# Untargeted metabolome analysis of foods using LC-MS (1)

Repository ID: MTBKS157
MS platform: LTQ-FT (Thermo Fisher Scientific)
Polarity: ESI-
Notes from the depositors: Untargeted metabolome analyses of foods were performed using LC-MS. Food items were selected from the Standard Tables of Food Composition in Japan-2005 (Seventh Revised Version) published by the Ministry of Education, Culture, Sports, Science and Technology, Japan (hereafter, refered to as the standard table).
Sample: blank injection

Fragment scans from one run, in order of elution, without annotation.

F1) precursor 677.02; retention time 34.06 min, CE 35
strong (>30%): 659.77 644.80 649.09 652.34 576.13 658.71
medium (5-30%): 586.93 631.05 619.82 632.04 642.80

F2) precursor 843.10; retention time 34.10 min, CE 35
strong (>30%): 796.47 824.59 825.31 798.72 754.64 554.82
medium (5-30%): 820.12 750.84 408.35

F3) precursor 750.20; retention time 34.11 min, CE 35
strong (>30%): 704.00 633.52
medium (5-30%): 664.89 708.62 706.09 703.11

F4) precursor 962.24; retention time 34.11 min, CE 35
strong (>30%): 947.70 906.46 934.69 916.58 893.35
medium (5-30%): 909.76

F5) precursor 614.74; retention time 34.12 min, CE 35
strong (>30%): 568.85 562.41 466.03 570.33 595.80
medium (5-30%): 276.98 535.34 359.51 604.73 560.98

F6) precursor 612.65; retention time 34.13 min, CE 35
strong (>30%): 547.35 579.91 603.45 566.72 584.44 589.18 520.76
medium (5-30%): 593.99 565.99 521.75 580.86 494.67 545.48 576.96 594.75 465.96 522.97 524.32

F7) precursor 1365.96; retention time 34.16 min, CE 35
strong (>30%): 1081.82

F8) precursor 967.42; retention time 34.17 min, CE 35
strong (>30%): 806.94 926.30 920.12 878.75
medium (5-30%): 946.58

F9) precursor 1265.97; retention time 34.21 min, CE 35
strong (>30%): 1105.86
medium (5-30%): 417.47
weak (<5%): 1097.78 1246.03

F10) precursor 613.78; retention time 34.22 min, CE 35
strong (>30%): 434.15 569.68

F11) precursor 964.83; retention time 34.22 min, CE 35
strong (>30%): 951.89 940.04

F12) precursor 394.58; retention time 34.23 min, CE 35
strong (>30%): 351.96 349.13 350.96
medium (5-30%): 376.40 333.20 385.63 377.07 298.95 262.95 372.98 366.92 315.46 301.37 304.81 347.83 291.10 357.00 192.99

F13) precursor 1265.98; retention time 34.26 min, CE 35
strong (>30%): 1106.05
weak (<5%): 1005.75

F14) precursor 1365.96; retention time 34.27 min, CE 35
strong (>30%): 1351.53

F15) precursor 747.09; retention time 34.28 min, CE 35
strong (>30%): 728.92 671.96 723.89 737.90 552.83 701.86 718.75 728.22 700.70 601.73
medium (5-30%): 719.54 725.62 734.12 688.86 703.07 707.54 656.85 655.03

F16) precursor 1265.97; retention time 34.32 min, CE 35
strong (>30%): 1106.13
weak (<5%): 1005.96 753.18 1266.05

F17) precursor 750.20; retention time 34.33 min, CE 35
strong (>30%): 656.83 683.01 720.44 731.96 703.87 662.16 704.93

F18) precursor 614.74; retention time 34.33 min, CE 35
strong (>30%): 591.50 596.51 605.19 592.18 439.02
medium (5-30%): 568.61 480.82 468.76 526.62 570.72 569.25 578.89 587.00

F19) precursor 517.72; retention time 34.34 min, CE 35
strong (>30%): 500.11 499.21 471.87 446.89 427.74
medium (5-30%): 473.45 315.14 383.87 435.41 442.80 444.30 260.75 346.38

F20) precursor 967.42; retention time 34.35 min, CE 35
strong (>30%): 807.09 855.54 806.02
medium (5-30%): 923.45 914.00

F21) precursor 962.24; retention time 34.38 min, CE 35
strong (>30%): 925.71 900.85

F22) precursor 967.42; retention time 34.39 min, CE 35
strong (>30%): 806.11 855.56 807.09 936.30 905.83 920.32 967.55
medium (5-30%): 939.32

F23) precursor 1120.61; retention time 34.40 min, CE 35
strong (>30%): 1115.68

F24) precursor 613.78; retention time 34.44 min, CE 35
strong (>30%): 566.89 605.41 569.68 567.71 423.03 577.86 386.45 582.06
medium (5-30%): 549.69 595.49 604.32 368.58 544.94 455.97 596.61 523.88 462.98

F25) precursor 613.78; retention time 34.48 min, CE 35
strong (>30%): 561.44 566.81 569.42 594.78
medium (5-30%): 590.21 459.98 512.69 578.38 585.63

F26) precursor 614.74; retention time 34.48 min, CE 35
strong (>30%): 568.27 592.36 605.66 578.66
medium (5-30%): 596.94 569.00 553.88 570.13 541.02 556.83 599.89 584.64 594.89 496.94 526.15 330.21
weak (<5%): 517.51

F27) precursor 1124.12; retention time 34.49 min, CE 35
strong (>30%): 1124.04 1103.65 1049.65 1077.97

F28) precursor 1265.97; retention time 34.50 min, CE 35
strong (>30%): 1106.03
medium (5-30%): 1106.92 666.02
weak (<5%): 905.91

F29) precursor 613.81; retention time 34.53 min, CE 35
strong (>30%): 479.79 569.64 604.45 605.11 595.15 476.90 540.04 570.37
medium (5-30%): 525.15 567.88 490.28 522.19 595.86 566.58

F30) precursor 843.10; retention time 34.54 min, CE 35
strong (>30%): 796.84 816.40
medium (5-30%): 786.03 834.38 771.12 774.76 782.50 824.42 811.32 843.41

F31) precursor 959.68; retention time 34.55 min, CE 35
strong (>30%): 949.14 919.23 916.63
medium (5-30%): 926.79 941.04 913.61

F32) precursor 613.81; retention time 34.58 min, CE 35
strong (>30%): 590.90 579.34 525.56 532.80 595.04 605.30
medium (5-30%): 567.98 567.22 586.84 570.75 577.13 474.95

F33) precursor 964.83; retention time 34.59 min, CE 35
strong (>30%): 918.52 874.48 904.49 960.44

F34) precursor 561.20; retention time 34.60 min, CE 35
strong (>30%): 544.09 432.97 517.70 515.17 538.77 532.49 470.95 528.82 228.96
medium (5-30%): 487.06 489.03 347.10 473.30 542.88

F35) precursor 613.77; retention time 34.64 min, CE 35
strong (>30%): 595.33 586.45 567.29 548.05 590.95 596.50
medium (5-30%): 499.53 526.64 593.03 501.88 568.03 446.05 581.62 185.13 374.93 423.94 604.58

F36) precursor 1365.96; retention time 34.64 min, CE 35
strong (>30%): 1211.78 1205.95

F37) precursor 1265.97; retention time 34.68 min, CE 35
strong (>30%): 1106.00
weak (<5%): 1265.88

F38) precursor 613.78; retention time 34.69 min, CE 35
strong (>30%): 584.94 586.59 517.42 604.39 577.05
medium (5-30%): 567.87 564.01 567.11 549.01

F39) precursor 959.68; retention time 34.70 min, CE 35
strong (>30%): 942.11 839.05
medium (5-30%): 923.96 913.93

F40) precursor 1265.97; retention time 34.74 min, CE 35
strong (>30%): 1105.96
medium (5-30%): 1006.10
weak (<5%): 905.96

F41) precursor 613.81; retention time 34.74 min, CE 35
strong (>30%): 511.15 604.81 570.28 523.90
medium (5-30%): 567.86 595.73 590.92 319.03 590.29 305.30 468.09

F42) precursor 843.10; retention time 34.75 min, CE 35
strong (>30%): 796.84 824.36 825.70 798.84
medium (5-30%): 825.09 784.52 812.24 731.99 799.68 754.63

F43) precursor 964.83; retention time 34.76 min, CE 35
strong (>30%): 899.22 946.27 949.56
medium (5-30%): 838.80 918.55 844.19 934.59

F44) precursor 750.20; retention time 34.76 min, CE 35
strong (>30%): 731.77 723.22 733.00 657.73
medium (5-30%): 703.67 338.52 704.71 750.57

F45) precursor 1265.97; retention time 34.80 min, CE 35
strong (>30%): 1106.03
medium (5-30%): 906.01 1262.54 1005.99

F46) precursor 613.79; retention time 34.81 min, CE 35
strong (>30%): 595.01 595.93 590.74 614.14 568.00 488.27
medium (5-30%): 597.08

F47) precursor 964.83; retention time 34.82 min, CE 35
strong (>30%): 892.75 946.34 334.27
medium (5-30%): 964.96 918.63

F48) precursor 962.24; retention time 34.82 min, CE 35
strong (>30%): 917.65 918.44 878.66 944.84
medium (5-30%): 894.59

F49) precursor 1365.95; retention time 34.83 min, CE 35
strong (>30%): 1205.88
medium (5-30%): 1105.79

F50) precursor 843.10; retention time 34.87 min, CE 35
strong (>30%): 765.50 796.58 815.95 729.63 843.02 458.73
medium (5-30%): 812.64 708.79 824.21

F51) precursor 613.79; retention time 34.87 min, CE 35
strong (>30%): 568.72 596.23 604.78 567.77
medium (5-30%): 529.85 458.99 556.79 558.67 328.74 570.35

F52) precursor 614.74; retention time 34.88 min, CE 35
strong (>30%): 592.32 600.82 597.02 605.42 596.17 506.91 568.10 597.87 428.84 566.89 471.07 614.79
medium (5-30%): 465.00 527.40 493.09 512.75 501.04 570.75

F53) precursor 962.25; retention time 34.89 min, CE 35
strong (>30%): 943.81
medium (5-30%): 924.47 962.29 915.62

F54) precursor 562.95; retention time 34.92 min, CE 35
strong (>30%): 545.03 519.79
medium (5-30%): 306.86 560.89 474.73 251.43 553.28 514.89 547.60 516.54 526.67 545.68 549.44 515.63 488.81 548.60

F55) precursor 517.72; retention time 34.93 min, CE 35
strong (>30%): 499.12 260.79 388.57 503.60 471.97 415.00 442.99 499.95
medium (5-30%): 496.47 446.82 425.15 470.07 445.74 469.19 471.12

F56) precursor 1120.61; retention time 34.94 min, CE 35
strong (>30%): 1120.30 1067.12

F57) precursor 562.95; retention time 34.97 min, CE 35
strong (>30%): 526.71 521.75 553.70 498.89 544.90 504.99
medium (5-30%): 517.04 478.00 545.81 421.05 534.30 509.69 519.52
weak (<5%): 494.83

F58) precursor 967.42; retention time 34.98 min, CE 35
strong (>30%): 920.39

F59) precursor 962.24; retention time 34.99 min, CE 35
strong (>30%): 953.41 869.42 929.91
medium (5-30%): 943.81 889.21

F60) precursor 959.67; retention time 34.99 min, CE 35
strong (>30%): 913.62 886.18 922.88
medium (5-30%): 937.77
